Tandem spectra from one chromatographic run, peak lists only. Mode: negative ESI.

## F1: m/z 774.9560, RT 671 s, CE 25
- Low: 140.0112 196.0381 229.1962 284.2490 446.3062 465.3184
- Mid: 328.2372
- High: 283.2442 464.3168
- Top: 327.2342

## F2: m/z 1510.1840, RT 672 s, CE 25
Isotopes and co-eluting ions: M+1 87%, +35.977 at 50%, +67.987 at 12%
- Low: 466.3343
- Mid: 281.2500
- High: 704.5624 730.5778
- Top: 255.2336

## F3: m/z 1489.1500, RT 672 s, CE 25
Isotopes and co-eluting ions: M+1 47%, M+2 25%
- Low: 284.2696 307.2649
- Mid: 280.2367 282.2525
- High: 281.2494 283.2647 742.5420 743.5461
- Top: 279.2338

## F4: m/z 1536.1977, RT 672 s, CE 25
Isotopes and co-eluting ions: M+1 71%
- Low: 282.2517 492.3490 729.5739 731.5858 790.5989
- High: 281.2494
- Top: 255.2336 730.5784

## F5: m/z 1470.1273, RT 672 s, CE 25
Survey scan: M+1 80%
- Low: 301.9040 418.2737 750.5471
- Mid: 331.2650 436.2861
- High: 724.5325
- Top: 305.2495

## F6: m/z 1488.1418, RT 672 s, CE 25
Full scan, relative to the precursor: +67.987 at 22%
- Low: 280.2372 307.2649 480.3109 743.5447
- High: 281.2496 283.2653 742.5427
- Top: 279.2338

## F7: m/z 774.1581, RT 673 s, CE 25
- Low: 229.1963
- Mid: 446.3057
- High: 283.2440 464.3166
- Top: 327.2342

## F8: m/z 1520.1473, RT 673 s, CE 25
- Low: 140.0118 229.1974 328.2387 331.2657 446.3083 775.5571
- Mid: 464.3166
- High: 283.2439
- Top: 327.2344 774.5476

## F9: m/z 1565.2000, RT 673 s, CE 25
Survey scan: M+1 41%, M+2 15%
- Low: 283.2675 704.5648 792.9392
- Mid: 256.2383 267.2336 269.2509 295.2671
- High: 282.2531 730.5790 731.5858 758.5768 759.5781
- Top: 255.2336 281.2493

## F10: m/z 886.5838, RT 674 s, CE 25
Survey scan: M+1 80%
- Low: 97.1071 381.8702
- Mid: 301.9492 532.9893
- Top: 112.9848

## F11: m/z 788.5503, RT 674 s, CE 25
- Low: 253.2181 283.2663 464.3164
- Mid: 255.2337
- High: 728.5629
- Top: 281.2495

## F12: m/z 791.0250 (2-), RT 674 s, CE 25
- Low: 282.2534 466.3313 492.3479
- Mid: 256.2372
- High: 281.2495 731.5815
- Top: 255.2337 730.5782

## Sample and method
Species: Homo sapiens
Acquired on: ABI Sciex 6600 TripleTOF
Sample: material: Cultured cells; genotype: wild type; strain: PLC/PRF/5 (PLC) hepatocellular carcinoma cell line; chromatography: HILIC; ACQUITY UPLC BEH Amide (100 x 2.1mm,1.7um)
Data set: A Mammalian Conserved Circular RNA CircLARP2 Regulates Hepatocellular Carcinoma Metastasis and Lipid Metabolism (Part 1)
